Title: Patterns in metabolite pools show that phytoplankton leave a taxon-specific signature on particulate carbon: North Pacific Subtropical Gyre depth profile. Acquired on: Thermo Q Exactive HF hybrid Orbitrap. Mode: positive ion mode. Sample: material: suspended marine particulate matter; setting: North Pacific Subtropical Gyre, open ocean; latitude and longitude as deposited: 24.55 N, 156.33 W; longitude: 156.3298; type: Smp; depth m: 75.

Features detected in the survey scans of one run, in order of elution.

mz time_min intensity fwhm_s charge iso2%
113.017 6.84 1.7e5 2 - -
286.399 6.84 1.6e5 3 - -
531.844 6.84 1.6e5 4 - -
180.990 6.84 1.6e5 5 - -
362.348 6.84 1.5e5 3 - -
128.951 6.84 1.5e5 5 - -
344.863 6.84 1.5e5 3 - -
215.983 6.84 1.5e5 4 - -
194.022 6.84 1.5e5 5 - -
611.740 6.84 1.5e5 2 - -
494.812 6.84 1.5e5 1 - -
152.036 6.84 1.4e5 3 - -
269.912 6.84 1.4e5 3 - -
301.889 6.84 1.3e5 3 - -
324.397 6.84 1.3e5 1 - -
535.839 6.84 1.3e5 2 - -
167.982 6.84 1.2e5 5 - -
186.981 6.84 1.2e5 3 - -
490.818 6.84 1.2e5 3 - -
325.347 6.84 1.2e5 1 - -
141.959 6.84 1.2e5 4 - -
169.472 6.84 1.2e5 4 - -
211.004 6.84 1.1e5 5 - -
287.898 6.84 1.1e5 3 - -
90.507 6.84 1.1e5 4 - -
346.362 6.84 1.1e5 2 - -
157.029 6.84 1.0e5 251 - -
111.541 6.84 9.6e4 35 - -
155.987 6.84 9.4e4 4 - -
228.007 6.84 9.3e4 2 - -
182.033 6.84 9.1e4 4 - -
340.916 6.84 9.0e4 3 - -
133.033 6.84 8.8e4 3 - -
112.520 6.84 8.8e4 3 - -
195.550 6.84 8.7e4 8 - -
344.910 6.84 8.3e4 1 - -
273.399 6.84 7.8e4 3 - -
189.985 6.84 7.7e4 4 - -
328.915 6.84 7.7e4 3 - -
170.971 6.84 7.5e4 1 - -
200.988 6.84 7.5e4 5 - -
160.984 6.84 7.3e4 3 - -
262.050 6.84 6.9e4 4 - -
115.964 6.84 6.8e4 4 - -
271.411 6.84 6.8e4 3 - -
273.894 6.84 6.4e4 4 - -
98.014 6.84 6.4e4 4 - -
191.485 6.84 6.2e4 3 - -
467.802 6.84 6.2e4 2 - -
504.834 6.84 6.2e4 4 - -
506.833 6.84 6.2e4 3 - -
126.006 6.84 6.1e4 5 - -
361.350 6.84 5.9e4 2 - -
91.505 6.84 5.8e4 2 - -
507.844 6.84 5.7e4 3 - -
173.989 6.84 5.7e4 4 - -
225.987 6.84 5.7e4 4 - -
283.370 6.84 5.6e4 3 - -
130.967 6.84 5.4e4 5 - -
509.813 6.84 5.4e4 3 - -
212.446 6.84 5.4e4 3 - -
308.861 6.84 5.2e4 3 - -
117.028 6.84 5.2e4 4 - -
534.828 6.84 5.2e4 3 - -
200.586 6.84 5.1e4 4 - -
348.350 6.84 5.0e4 3 - -
197.017 6.84 4.9e4 8 - -
495.797 6.84 4.9e4 4 - -
324.350 6.84 4.8e4 2 - -
304.892 6.84 4.8e4 2 - -
293.855 6.84 4.8e4 4 - -
299.913 6.84 4.7e4 3 - -
265.886 6.84 4.7e4 3 - -
492.816 6.84 4.5e4 3 - -
95.546 6.84 4.5e4 4 - -
527.850 6.84 4.4e4 3 - -
166.991 6.84 4.4e4 319 - -
209.013 6.84 4.4e4 4 - -
481.818 6.84 4.4e4 3 - -
222.709 6.84 4.3e4 9 - -
90.009 6.84 4.3e4 4 - -
152.047 6.84 4.2e4 4 - -
316.915 6.84 4.1e4 4 - -
114.017 6.84 4.0e4 4 - -
145.985 6.84 4.0e4 2 - -
112.519 6.84 4.0e4 5 - -
188.563 6.85 1.9e5 15 - -
209.043 6.85 8.8e4 98 - -
216.096 6.85 6.4e4 25 - -
277.965 6.85 4.2e4 6 - -
294.264 6.86 8.2e4 5 - -
271.188 6.88 1.4e5 5 1 -
141.047 6.89 1.2e5 2 - -
266.233 6.89 5.8e4 4 - -
95.050 6.89 4.6e5 33 - -
249.206 6.89 2.4e5 4 1 -
231.116 6.89 1.3e5 1 - -
127.039 6.89 1.1e5 4 - -
213.018 6.89 6.3e4 1 - -
260.149 6.89 5.5e4 3 - -
